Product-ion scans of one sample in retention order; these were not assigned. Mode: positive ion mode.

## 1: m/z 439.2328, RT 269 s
89.0612; 5% | 123.0812; 6% | 139.0716; 6% | 151.1131; 6% | 159.1133; 4% | 163.0683; 4% | 181.1238; 4% | 193.0973; 4% | 202.1633; 4% | 207.1059; 5% |
214.1497; 4% | 249.1451; 4% | 293.1667; 4% | 295.2272; 4% | 312.1236; 5% | 323.2310; 4% | 386.2265; 4% | 425.2162; 4% | 436.2770; 13% | 437.2019; 4% |
437.2624; 13% | 439.2300; 100%

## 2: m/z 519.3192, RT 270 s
107.0886; 10% | 109.0672; 7% | 125.0950; 13% | 133.0881; 7% | 146.0944; 8% | 157.0867; 9% | 177.1140; 7% | 207.1405; 8% | 217.1051; 9% | 217.1408; 15% |
237.1311; 7% | 341.1947; 8% | 343.1721; 11% | 359.2025; 23% | 373.2252; 9% | 501.3124; 22% | 502.3207; 11% | 503.3353; 9% | 517.2462; 18% | 517.2784; 32% |
517.3123; 48% | 519.3257; 100%

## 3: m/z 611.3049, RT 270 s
87.0461; 14% | 89.0578; 29% | 102.0671; 41% | 111.0794; 12% | 124.0809; 33% | 125.1011; 16% | 133.0853; 65% | 146.0920; 23% | 147.1199; 11% | 155.1007; 22% |
168.1081; 12% | 177.1216; 16% | 190.1220; 16% | 199.1203; 15% | 232.1306; 18% | 243.1496; 11% | 265.1640; 15% | 302.1568; 13% | 351.2502; 20% | 608.3252; 22% |
609.3251; 44% | 611.3007; 100%

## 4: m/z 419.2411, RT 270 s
109.1030; 6% | 125.0993; 4% | 147.1187; 4% | 155.1037; 4% | 173.1147; 5% | 196.0932; 5% | 203.1079; 5% | 214.1235; 5% | 227.1264; 21% | 228.1222; 4% |
229.1443; 15% | 230.1536; 5% | 245.1503; 7% | 275.1685; 4% | 309.2142; 4% | 361.2391; 11% | 399.2390; 24% | 400.2465; 13% | 401.2511; 4% | 417.2127; 12% |
417.2582; 16% | 419.2399; 100%

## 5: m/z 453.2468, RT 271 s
146.0915; 6% | 167.1102; 9% | 169.1008; 6% | 174.1204; 7% | 189.1632; 6% | 194.1204; 7% | 204.0826; 6% | 209.1108; 8% | 225.1574; 8% | 227.0605; 11% |
227.1280; 7% | 261.1850; 7% | 265.1378; 7% | 309.1787; 6% | 328.1444; 6% | 415.2134; 8% | 433.2522; 7% | 437.3257; 6% | 450.3816; 7% | 451.2271; 18% |
451.2650; 44% | 453.2473; 100%

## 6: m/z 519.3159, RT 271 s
103.0731; 14% | 123.0438; 14% | 133.0835; 24% | 151.1097; 18% | 155.1075; 14% | 189.1061; 13% | 217.1378; 23% | 245.1390; 16% | 303.0789; 14% | 359.2102; 20% |
369.2171; 16% | 373.2188; 19% | 387.2366; 19% | 459.2680; 16% | 483.2855; 16% | 499.3062; 20% | 501.2621; 15% | 501.3226; 26% | 502.3048; 29% | 505.2974; 16% |
517.2191; 13% | 517.3018; 100%

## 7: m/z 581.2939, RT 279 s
89.0605; 21% | 102.0687; 8% | 103.0412; 8% | 113.0595; 7% | 125.0989; 6% | 133.0884; 15% | 151.1083; 6% | 173.1148; 9% | 177.1167; 7% | 180.1046; 9% |
199.1250; 8% | 209.0768; 10% | 231.1353; 6% | 267.1510; 7% | 359.2574; 7% | 369.2046; 8% | 521.3228; 6% | 543.3446; 7% | 561.3051; 8% | 578.3474; 33% |
579.3513; 82% | 581.2955; 100%

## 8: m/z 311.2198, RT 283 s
83.0838; 9% | 85.0592; 10% | 97.1030; 7% | 99.0436; 9% | 99.0793; 8% | 125.0926; 13% | 147.1163; 10% | 153.1246; 8% | 165.1265; 9% | 181.1226; 10% |
191.1434; 10% | 195.0977; 14% | 224.1161; 8% | 234.1336; 7% | 236.1459; 8% | 240.2019; 8% | 244.1462; 8% | 266.2220; 8% | 275.2009; 16% | 293.2075; 13% |
309.2067; 11% | 311.2227; 100%

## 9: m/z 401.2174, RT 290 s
97.0588; 7% | 101.0591; 16% | 111.0447; 32% | 123.0799; 9% | 125.0638; 7% | 129.0540; 82% | 147.0655; 10% | 147.0847; 8% | 147.1151; 8% | 149.0983; 7% |
183.1008; 20% | 201.1122; 100% | 202.1150; 11% | 209.1548; 7% | 211.1326; 9% | 273.1749; 9% | 275.1948; 7% | 291.1995; 10% | 311.1334; 18% | 329.1650; 16% |
399.2871; 17% | 401.2196; 81%

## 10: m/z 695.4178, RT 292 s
87.0425; 5% | 89.0621; 5% | 115.0733; 7% | 124.0807; 7% | 133.0835; 7% | 144.0730; 4% | 151.1182; 7% | 175.1140; 4% | 184.0736; 12% | 237.8018; 4% |
239.1365; 5% | 289.1444; 5% | 392.2224; 7% | 437.2254; 4% | 437.2610; 5% | 551.3049; 4% | 617.3425; 6% | 692.0840; 7% | 692.3896; 13% | 693.2983; 8% |
693.4168; 8% | 695.4186; 100%

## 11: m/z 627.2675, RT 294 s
89.0599; 23% | 115.0738; 11% | 133.0848; 12% | 177.1148; 20% | 209.0497; 10% | 213.0421; 11% | 227.0590; 14% | 227.1289; 27% | 245.0696; 15% | 439.1598; 22% |
453.1809; 15% | 457.1657; 11% | 542.0153; 9% | 611.3330; 13% | 623.0338; 13% | 623.7011; 20% | 624.0318; 100% | 624.3107; 17% | 625.0355; 26% | 625.3170; 15% |
625.3567; 22% | 627.2719; 70%

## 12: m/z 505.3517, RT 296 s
101.0658; 7% | 145.1086; 10% | 181.0878; 9% | 189.1254; 13% | 195.1215; 9% | 217.1400; 9% | 225.1605; 7% | 243.1211; 10% | 251.1494; 8% | 287.1850; 10% |
289.1839; 8% | 317.1744; 24% | 335.2499; 11% | 337.1879; 7% | 348.2145; 11% | 445.2885; 8% | 447.2327; 10% | 467.3147; 8% | 502.2894; 11% | 503.3022; 41% |
503.3497; 92% | 505.3484; 100%

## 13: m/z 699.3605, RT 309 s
80.0553; 11% | 89.0599; 22% | 129.0896; 8% | 133.0844; 27% | 175.0942; 10% | 177.1121; 11% | 184.0703; 8% | 195.1119; 18% | 205.0930; 9% | 227.1274; 11% |
310.1980; 12% | 335.2164; 8% | 353.2158; 11% | 453.1910; 9% | 537.3090; 12% | 543.8559; 9% | 681.4145; 12% | 696.3655; 9% | 696.4382; 15% | 697.3698; 13% |
697.3994; 15% | 699.3599; 100%

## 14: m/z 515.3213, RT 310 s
89.0587; 30% | 121.0663; 37% | 125.0970; 29% | 133.0877; 37% | 134.0433; 21% | 187.0948; 30% | 197.0868; 24% | 209.1410; 24% | 227.1202; 37% | 239.0572; 25% |
263.1232; 21% | 337.1833; 21% | 353.2785; 29% | 355.2745; 21% | 367.2004; 22% | 419.4986; 23% | 459.2524; 23% | 461.3217; 30% | 495.3293; 21% | 512.3267; 28% |
513.2772; 41% | 513.3371; 100%

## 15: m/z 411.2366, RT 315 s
113.0595; 4% | 125.0999; 8% | 145.0480; 4% | 149.1428; 4% | 179.0667; 5% | 180.1262; 4% | 184.0730; 6% | 185.0052; 5% | 191.1319; 4% | 197.1922; 5% |
232.0309; 5% | 269.1373; 7% | 294.2763; 6% | 327.1418; 4% | 342.6897; 4% | 369.0302; 5% | 393.2627; 9% | 393.3062; 5% | 409.2220; 5% | 409.2548; 10% |
409.3112; 6% | 411.2363; 100%

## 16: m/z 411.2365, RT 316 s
85.0630; 3% | 97.1020; 3% | 123.1167; 6% | 131.0794; 5% | 147.1175; 4% | 161.1296; 6% | 171.1125; 3% | 189.1284; 4% | 201.1456; 3% | 219.1131; 4% |
255.1976; 4% | 268.1623; 4% | 327.0266; 3% | 369.1642; 5% | 379.2870; 5% | 391.2408; 4% | 393.2754; 4% | 403.1957; 4% | 408.3389; 4% | 409.2462; 11% |
409.3169; 6% | 411.2346; 100%

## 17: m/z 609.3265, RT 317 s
99.0447; 7% | 133.0867; 17% | 173.0945; 6% | 177.1100; 6% | 209.1136; 7% | 227.1290; 10% | 261.1504; 7% | 281.1517; 6% | 286.1753; 6% | 293.1189; 7% |
301.1788; 6% | 421.2219; 9% | 427.3551; 9% | 469.2518; 6% | 593.3253; 8% | 606.3089; 12% | 606.3539; 6% | 606.3991; 12% | 606.4177; 11% | 607.3126; 53% |
607.3949; 11% | 609.3243; 100%

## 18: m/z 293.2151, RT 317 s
99.0805; 8% | 107.0426; 5% | 107.0805; 6% | 109.0659; 6% | 124.0843; 5% | 135.0732; 8% | 143.0864; 8% | 156.1090; 6% | 158.9982; 7% | 189.0316; 5% |
191.1432; 5% | 193.1585; 9% | 217.0701; 8% | 223.0997; 9% | 229.1317; 5% | 245.0831; 6% | 251.1941; 6% | 271.1376; 7% | 274.1853; 6% | 277.1183; 6% |
291.1871; 12% | 293.2115; 100%

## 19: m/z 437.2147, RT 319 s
114.0606; 2% | 121.1023; 2% | 125.1309; 2% | 161.1495; 2% | 163.0374; 2% | 229.1247; 3% | 236.1388; 2% | 243.1745; 2% | 263.2302; 2% | 294.2182; 2% |
300.9894; 2% | 313.1466; 2% | 322.6965; 2% | 339.2754; 2% | 363.0896; 2% | 383.2242; 2% | 419.2724; 2% | 434.3342; 4% | 435.2646; 13% | 435.3232; 5% |
435.3902; 5% | 437.2128; 100%

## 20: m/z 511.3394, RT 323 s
97.1026; 4% | 135.1161; 6% | 163.1104; 6% | 168.0837; 7% | 184.0745; 4% | 191.0980; 4% | 191.1440; 6% | 192.1167; 5% | 225.1120; 4% | 226.1667; 7% |
227.1665; 5% | 233.1119; 5% | 249.1846; 5% | 258.1894; 4% | 279.1574; 5% | 321.1988; 5% | 475.3080; 6% | 493.3246; 7% | 494.3097; 5% | 509.2740; 4% |
509.3183; 9% | 511.3390; 100%

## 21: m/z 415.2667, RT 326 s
93.0706; 2% | 118.0858; 2% | 155.0761; 2% | 187.1348; 2% | 207.1026; 5% | 209.0785; 2% | 221.1447; 2% | 231.1717; 2% | 238.1437; 2% | 240.2408; 2% |
247.2145; 2% | 269.0813; 2% | 310.3088; 4% | 341.2773; 2% | 346.3180; 2% | 361.2641; 3% | 393.2167; 2% | 398.2782; 2% | 413.1996; 2% | 413.2586; 5% |
413.2891; 3% | 415.2669; 100%

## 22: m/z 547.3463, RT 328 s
83.0856; 2% | 102.0675; 2% | 123.0823; 2% | 133.0886; 2% | 161.1405; 2% | 261.1828; 2% | 291.1769; 2% | 307.1852; 2% | 339.2222; 2% | 347.2098; 2% |
355.2010; 2% | 357.2279; 2% | 361.2277; 2% | 411.2549; 2% | 467.3170; 3% | 487.2927; 2% | 489.2426; 2% | 489.3061; 4% | 491.3624; 2% | 544.3215; 7% |
545.3417; 24% | 547.3453; 100%

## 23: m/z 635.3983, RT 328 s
89.0588; 2% | 131.0916; 2% | 133.0901; 3% | 141.0939; 2% | 173.1127; 4% | 177.1102; 4% | 199.1662; 2% | 227.1488; 3% | 231.0253; 2% | 249.1168; 3% |
277.0956; 3% | 279.1835; 4% | 421.2147; 2% | 437.2187; 3% | 478.2290; 2% | 522.2963; 3% | 537.3308; 2% | 632.3580; 4% | 632.3994; 3% | 633.3249; 7% |
633.3920; 12% | 635.3972; 100%

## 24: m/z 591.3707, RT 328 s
89.0575; 6% | 102.0708; 5% | 103.0739; 5% | 133.0849; 6% | 191.1062; 5% | 199.1621; 5% | 207.1226; 5% | 215.1853; 4% | 281.1290; 7% | 361.2091; 4% |
379.2226; 5% | 401.2303; 6% | 410.3255; 4% | 415.2354; 5% | 428.3347; 6% | 570.3313; 7% | 572.3810; 5% | 588.3680; 5% | 588.4059; 6% | 589.3338; 20% |
589.3990; 32% | 591.3712; 100%

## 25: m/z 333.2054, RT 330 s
93.0695; 12% | 111.0441; 8% | 149.0602; 8% | 160.1207; 6% | 165.1296; 7% | 177.1223; 7% | 179.0839; 9% | 187.1131; 11% | 209.0972; 8% | 213.1311; 9% |
255.0606; 11% | 261.1093; 8% | 264.1101; 8% | 273.1933; 8% | 277.1180; 10% | 279.1396; 7% | 287.0755; 7% | 310.1893; 7% | 315.1943; 11% | 317.2112; 8% |
331.2060; 12% | 333.2030; 100%

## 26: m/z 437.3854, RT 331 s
139.0792; 3% | 155.0843; 5% | 157.0977; 29% | 158.1001; 5% | 199.1712; 7% | 207.1165; 3% | 247.1731; 3% | 265.1412; 3% | 293.2217; 3% | 320.1622; 3% |
320.2924; 27% | 326.3231; 3% | 339.1548; 4% | 348.1904; 4% | 361.1453; 3% | 375.2343; 3% | 394.3436; 8% | 435.2295; 5% | 435.2694; 18% | 435.3180; 20% |
435.3674; 12% | 437.3838; 100%

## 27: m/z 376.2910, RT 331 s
99.0818; 12% | 125.0833; 17% | 139.0203; 11% | 167.1058; 20% | 198.0853; 12% | 201.0701; 10% | 212.2010; 100% | 213.2065; 20% | 216.1135; 11% | 227.1952; 12% |
239.0198; 11% | 240.2337; 92% | 255.2294; 10% | 256.0950; 15% | 267.1600; 13% | 268.2622; 16% | 269.1663; 12% | 316.2039; 12% | 361.2460; 14% | 363.1843; 10% |
374.3008; 10% | 376.2934; 24%

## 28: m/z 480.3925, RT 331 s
121.1013; 9% | 124.9987; 6% | 125.0954; 8% | 173.0963; 8% | 184.0736; 13% | 200.1031; 34% | 201.1080; 9% | 223.1346; 7% | 281.2841; 12% | 282.2959; 8% |
283.1739; 10% | 337.2822; 9% | 350.3172; 91% | 351.3148; 15% | 370.2383; 7% | 393.2187; 7% | 461.2809; 7% | 477.3191; 9% | 478.2875; 16% | 478.3154; 10% |
478.4127; 31% | 480.3929; 100%

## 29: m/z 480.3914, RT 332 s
113.0731; 4% | 135.1184; 5% | 175.1519; 4% | 184.0750; 7% | 200.1058; 20% | 240.2710; 4% | 269.2130; 4% | 281.2934; 18% | 301.1996; 4% | 350.3179; 50% |
351.3294; 6% | 352.3211; 5% | 387.1561; 7% | 405.1660; 4% | 443.1771; 4% | 443.2909; 4% | 465.3950; 4% | 477.2867; 8% | 478.3032; 5% | 478.3680; 11% |
478.4122; 12% | 480.3902; 100%

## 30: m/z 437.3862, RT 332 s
123.1209; 2% | 133.0856; 2% | 137.0702; 2% | 139.0836; 3% | 155.0721; 2% | 155.0847; 2% | 157.0965; 41% | 158.0992; 5% | 175.1461; 2% | 184.0717; 2% |
187.1316; 2% | 195.0980; 2% | 200.1400; 3% | 320.2983; 10% | 321.2927; 3% | 351.3265; 2% | 401.2196; 2% | 429.7729; 2% | 434.3802; 2% | 435.3136; 12% |
435.3723; 16% | 437.3853; 100%

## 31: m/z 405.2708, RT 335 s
89.0614; 8% | 121.0992; 13% | 138.0695; 7% | 155.1064; 7% | 183.1742; 9% | 203.1251; 7% | 203.1898; 9% | 214.1209; 9% | 227.0543; 10% | 289.1472; 7% |
289.1712; 9% | 299.1317; 7% | 304.1963; 8% | 326.1885; 7% | 328.6742; 8% | 352.1716; 7% | 365.1473; 8% | 385.2315; 8% | 401.1667; 10% | 403.2549; 21% |
403.3126; 10% | 405.2711; 100%

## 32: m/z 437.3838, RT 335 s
113.0721; 2% | 113.1051; 1% | 139.0883; 3% | 141.0890; 2% | 157.0952; 26% | 158.1010; 6% | 197.1410; 1% | 211.2183; 2% | 240.2618; 1% | 243.1426; 2% |
263.1404; 2% | 277.1746; 2% | 307.3287; 2% | 320.3047; 3% | 325.3193; 5% | 326.3271; 2% | 349.1583; 1% | 415.4216; 2% | 435.2405; 2% | 435.3159; 7% |
435.3689; 16% | 437.3853; 100%

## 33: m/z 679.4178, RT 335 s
87.0457; 4% | 89.0594; 6% | 134.0887; 4% | 155.1011; 3% | 184.0744; 11% | 247.1652; 5% | 261.1870; 3% | 311.1944; 3% | 335.2010; 3% | 363.2095; 3% |
365.1900; 4% | 365.2805; 3% | 443.2655; 3% | 477.2978; 4% | 489.2855; 3% | 491.3089; 13% | 636.3450; 4% | 638.3540; 4% | 676.3856; 3% | 677.3500; 19% |
677.3792; 15% | 679.4197; 100%

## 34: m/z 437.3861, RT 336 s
95.0769; 1% | 104.0348; 2% | 119.0840; 2% | 147.0795; 2% | 147.1148; 1% | 156.1187; 2% | 157.0959; 19% | 158.0971; 1% | 163.0711; 1% | 174.0753; 1% |
183.2134; 1% | 200.1344; 2% | 222.0625; 1% | 281.2968; 2% | 325.3203; 8% | 326.3248; 2% | 341.2435; 1% | 413.1571; 1% | 435.2654; 2% | 435.3146; 7% |
435.3705; 11% | 437.3837; 100%

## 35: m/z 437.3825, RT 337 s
98.9873; 1% | 125.1215; 1% | 130.0964; 1% | 131.0821; 1% | 139.0839; 2% | 157.0967; 13% | 158.1017; 3% | 183.1500; 1% | 197.0493; 2% | 321.1298; 1% |
325.3225; 11% | 326.3277; 2% | 350.3213; 1% | 394.3403; 1% | 408.3664; 1% | 414.2064; 1% | 434.3763; 1% | 435.2178; 1% | 435.2793; 3% | 435.3166; 5% |
435.3678; 7% | 437.3838; 100%

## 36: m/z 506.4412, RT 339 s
95.0883; 5% | 131.0848; 5% | 133.0830; 4% | 133.1090; 4% | 184.0728; 5% | 220.1526; 9% | 238.1235; 25% | 239.1270; 6% | 256.1321; 8% | 269.2126; 4% |
282.1941; 4% | 298.2349; 4% | 322.1665; 4% | 356.3616; 8% | 357.3545; 6% | 418.3880; 4% | 419.1752; 4% | 429.3133; 9% | 467.1950; 4% | 503.3373; 7% |
504.4284; 8% | 506.4409; 100%

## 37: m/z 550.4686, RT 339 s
89.0584; 4% | 109.1006; 3% | 131.0802; 2% | 132.1114; 2% | 133.0827; 3% | 191.0696; 2% | 220.1489; 4% | 227.1451; 3% | 228.1310; 2% | 263.2321; 2% |
264.1785; 3% | 295.1615; 3% | 326.2373; 2% | 462.4199; 4% | 473.3391; 5% | 479.1991; 2% | 511.3753; 3% | 547.3285; 5% | 547.3611; 12% | 548.3605; 7% |
548.4219; 3% | 550.4657; 100%

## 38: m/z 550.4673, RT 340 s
89.0625; 4% | 95.0764; 2% | 125.0974; 2% | 155.0947; 2% | 175.1459; 2% | 184.0793; 2% | 227.1251; 3% | 250.1711; 2% | 264.1841; 3% | 297.3046; 2% |
298.1656; 2% | 326.2155; 2% | 356.3531; 2% | 400.3831; 5% | 468.4043; 2% | 473.3439; 6% | 497.2831; 2% | 547.2528; 2% | 547.3565; 11% | 548.3668; 6% |
548.4532; 2% | 550.4670; 100%

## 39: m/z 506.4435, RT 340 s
89.0592; 4% | 147.0801; 4% | 149.0982; 3% | 153.0918; 3% | 181.1603; 4% | 220.1544; 6% | 252.1027; 3% | 282.1925; 4% | 293.2110; 3% | 333.2038; 3% |
356.3522; 5% | 401.1680; 3% | 418.3910; 5% | 469.3202; 4% | 488.3533; 3% | 503.3032; 5% | 503.3323; 7% | 504.2895; 5% | 504.3306; 5% | 504.3695; 6% |
504.4257; 3% | 506.4407; 100%

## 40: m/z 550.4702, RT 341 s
89.0592; 3% | 133.0835; 4% | 155.0981; 2% | 220.1528; 4% | 225.0958; 3% | 264.1795; 4% | 275.1203; 2% | 311.1946; 3% | 326.2107; 3% | 357.3507; 2% |
383.1554; 2% | 419.1622; 2% | 462.4277; 3% | 468.3813; 4% | 473.3404; 2% | 490.3074; 2% | 529.3704; 2% | 547.3559; 11% | 548.3344; 3% | 548.3722; 5% |
548.8221; 4% | 550.4662; 100%

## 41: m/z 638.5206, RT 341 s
121.0973; 4% | 133.0847; 9% | 165.0936; 3% | 167.1014; 3% | 188.0181; 2% | 227.1343; 2% | 245.1479; 4% | 264.1820; 3% | 308.2061; 14% | 318.2439; 2% |
356.3517; 4% | 411.2605; 3% | 414.2579; 3% | 526.8081; 3% | 556.4511; 3% | 561.4055; 7% | 635.3430; 8% | 635.3819; 7% | 635.4130; 6% | 636.3427; 3% |
636.4383; 5% | 638.5204; 100%

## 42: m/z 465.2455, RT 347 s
98.9835; 9% | 119.0929; 11% | 125.1337; 7% | 133.0851; 7% | 141.0936; 9% | 149.1235; 9% | 173.0966; 12% | 176.1283; 13% | 179.1050; 8% | 187.1099; 7% |
214.1190; 9% | 225.1033; 10% | 271.1555; 12% | 309.2421; 9% | 375.1776; 11% | 440.2739; 8% | 458.1663; 7% | 462.4134; 54% | 463.2324; 10% | 463.2739; 7% |
463.4131; 26% | 465.2479; 100%

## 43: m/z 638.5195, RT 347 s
89.0593; 5% | 102.0674; 2% | 107.0898; 2% | 133.0853; 4% | 137.1307; 3% | 147.1158; 4% | 157.0932; 3% | 209.1125; 3% | 243.1545; 3% | 264.1776; 2% |
269.1993; 2% | 308.2029; 3% | 352.2363; 3% | 356.3572; 2% | 400.3740; 3% | 435.3276; 2% | 561.3898; 5% | 623.4216; 3% | 635.3470; 2% | 635.3951; 4% |
635.4318; 6% | 638.5201; 100%

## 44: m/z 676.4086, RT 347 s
89.0583; 9% | 117.0913; 6% | 133.0834; 14% | 155.0973; 11% | 166.0914; 6% | 177.1152; 10% | 184.0752; 6% | 199.1266; 6% | 210.1103; 4% | 221.1402; 12% |
233.1891; 4% | 253.1553; 4% | 349.1844; 5% | 370.2322; 6% | 609.3605; 6% | 637.3653; 4% | 655.4169; 4% | 673.3816; 10% | 673.4269; 5% | 673.9238; 43% |
674.4247; 23% | 676.4005; 100%

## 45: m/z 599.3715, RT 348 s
89.0583; 30% | 133.0853; 100% | 165.0936; 25% | 166.0904; 25% | 177.1116; 57% | 188.1028; 21% | 221.1313; 23% | 232.1299; 24% | 233.1902; 47% | 254.1433; 25% |
265.1709; 13% | 276.1523; 14% | 277.2210; 20% | 304.1921; 15% | 337.2684; 15% | 407.2135; 24% | 451.2376; 13% | 517.3743; 38% | 596.3342; 18% | 596.3828; 14% |
597.3432; 24% | 599.3682; 54%

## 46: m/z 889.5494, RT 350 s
89.0612; 1% | 133.0856; 1% | 199.0945; 1% | 277.2138; 1% | 278.2237; 1% | 551.3026; 1% | 611.3237; 1% | 639.3546; 1% | 885.5972; 5% | 886.6012; 4% |
887.6012; 1% | 889.5490; 100%

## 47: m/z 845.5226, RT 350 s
133.0882; 1% | 177.1133; 1% | 184.0735; 1% | 243.1197; 1% | 271.1534; 1% | 325.3245; 1% | 419.2298; 1% | 475.2736; 1% | 507.2784; 1% | 523.2713; 1% |
595.3340; 1% | 611.3209; 1% | 773.4263; 1% | 841.5684; 3% | 842.5779; 2% | 843.5723; 1% | 845.5233; 100%

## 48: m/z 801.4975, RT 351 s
133.0854; 1% | 215.0871; 1% | 243.1195; 1% | 287.1434; 1% | 729.4076; 1% | 797.5480; 4% | 798.5466; 2% | 801.4969; 100%

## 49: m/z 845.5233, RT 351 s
89.0601; 1% | 184.0739; 1% | 233.1886; 1% | 325.3211; 1% | 331.1712; 1% | 375.1927; 1% | 507.2721; 1% | 595.3292; 1% | 611.3259; 1% | 841.5709; 3% |
842.5713; 2% | 845.5228; 100%

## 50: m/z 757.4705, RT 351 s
133.0860; 1% | 171.0622; 1% | 199.0956; 1% | 227.1280; 1% | 271.1534; 1% | 287.1519; 1% | 331.1762; 1% | 347.1699; 1% | 435.2199; 1% | 523.2729; 1% |
685.3749; 1% | 753.5118; 1% | 754.4643; 1% | 754.5279; 1% | 755.5207; 1% | 757.4715; 100%

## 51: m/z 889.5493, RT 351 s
89.0607; 2% | 133.0842; 1% | 177.1092; 1% | 199.0937; 1% | 215.0913; 1% | 282.2766; 1% | 325.3182; 1% | 391.1891; 1% | 463.2463; 1% | 479.2517; 1% |
542.3190; 1% | 551.3047; 1% | 567.3030; 1% | 611.3196; 1% | 639.3584; 1% | 640.3611; 1% | 817.4545; 1% | 885.5967; 4% | 886.5869; 2% | 887.4716; 1% |
887.6149; 1% | 889.5497; 100%

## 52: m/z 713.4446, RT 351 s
89.0550; 1% | 133.0850; 1% | 171.0595; 1% | 200.1019; 1% | 227.1297; 1% | 232.0914; 1% | 271.1480; 1% | 287.1472; 1% | 387.2386; 1% | 391.1942; 1% |
641.3493; 1% | 709.5017; 1% | 709.5674; 1% | 710.4491; 1% | 710.4930; 1% | 710.5687; 1% | 711.3842; 1% | 711.4426; 1% | 713.4440; 100%

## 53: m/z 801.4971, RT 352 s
89.0594; 2% | 199.0907; 2% | 221.1454; 1% | 227.1269; 1% | 233.1870; 1% | 273.1326; 1% | 287.1409; 2% | 325.3198; 1% | 375.1941; 1% | 391.1921; 1% |
463.2538; 1% | 469.2460; 1% | 479.2474; 1% | 567.3111; 1% | 730.4037; 1% | 797.5536; 2% | 797.6204; 2% | 798.5297; 2% | 798.6387; 1% | 799.4404; 1% |
799.4899; 1% | 801.4957; 100%

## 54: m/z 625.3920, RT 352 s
227.9244; 4% | 245.9379; 3% | 393.9702; 4% | 475.9926; 3% | 477.9904; 5% | 540.0028; 8% | 558.0152; 5% | 622.0287; 100% | 623.0322; 26% | 625.3917; 31%

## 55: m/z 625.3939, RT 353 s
227.9256; 3% | 245.9371; 3% | 331.9527; 6% | 393.9713; 4% | 475.9917; 3% | 477.9875; 3% | 540.0068; 9% | 558.0159; 5% | 622.0286; 100% | 623.0331; 27% |
625.3927; 20%

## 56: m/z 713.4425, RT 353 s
123.0814; 3% | 139.0724; 2% | 149.0970; 2% | 167.1052; 3% | 177.1130; 2% | 184.0706; 2% | 227.1285; 2% | 325.3196; 2% | 333.1762; 2% | 391.2123; 1% |
429.2782; 2% | 451.3075; 2% | 479.2643; 2% | 533.3303; 2% | 693.4254; 2% | 709.5627; 6% | 709.9323; 4% | 710.3719; 2% | 710.4377; 4% | 710.5625; 3% |
711.4208; 6% | 713.4431; 100%

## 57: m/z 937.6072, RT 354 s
89.0577; 1% | 133.0866; 1% | 187.1114; 1% | 307.2605; 1% | 308.2665; 2% | 325.3240; 3% | 595.2797; 1% | 599.1183; 1% | 609.2692; 1% | 728.3517; 1% |
823.5057; 1% | 824.5004; 1% | 933.5627; 2% | 933.6500; 4% | 934.5052; 1% | 934.5862; 2% | 934.6635; 1% | 935.4891; 1% | 935.5555; 1% | 935.5997; 1% |
935.6561; 1% | 937.6056; 100%

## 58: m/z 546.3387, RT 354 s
89.0592; 6% | 97.1051; 7% | 133.0876; 7% | 177.1140; 9% | 189.0443; 6% | 199.1143; 6% | 227.1284; 21% | 232.1314; 7% | 254.1411; 6% | 307.2592; 18% |
357.2308; 9% | 358.2401; 6% | 369.2226; 6% | 395.2235; 5% | 415.2296; 6% | 437.2359; 5% | 526.3400; 7% | 527.3234; 10% | 543.3259; 14% | 543.8199; 7% |
544.3290; 12% | 546.3421; 100%

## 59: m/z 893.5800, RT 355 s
133.0831; 1% | 307.2645; 2% | 308.2635; 1% | 325.3210; 2% | 401.3337; 1% | 595.3342; 1% | 779.4838; 1% | 877.5267; 1% | 889.5527; 1% | 889.6276; 4% |
890.5293; 1% | 890.5745; 1% | 890.6347; 2% | 891.5339; 1% | 891.6227; 1% | 893.5800; 100%

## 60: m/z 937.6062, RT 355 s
133.0826; 1% | 227.0582; 1% | 265.1793; 1% | 307.2639; 3% | 308.2667; 2% | 317.1630; 1% | 325.3235; 1% | 393.3217; 1% | 421.2802; 1% | 595.3086; 1% |
639.3409; 1% | 823.5005; 2% | 825.5187; 1% | 898.6191; 1% | 933.5808; 1% | 933.6550; 3% | 934.4933; 1% | 934.5630; 2% | 934.6475; 2% | 935.5634; 1% |
935.6508; 1% | 937.6071; 100%
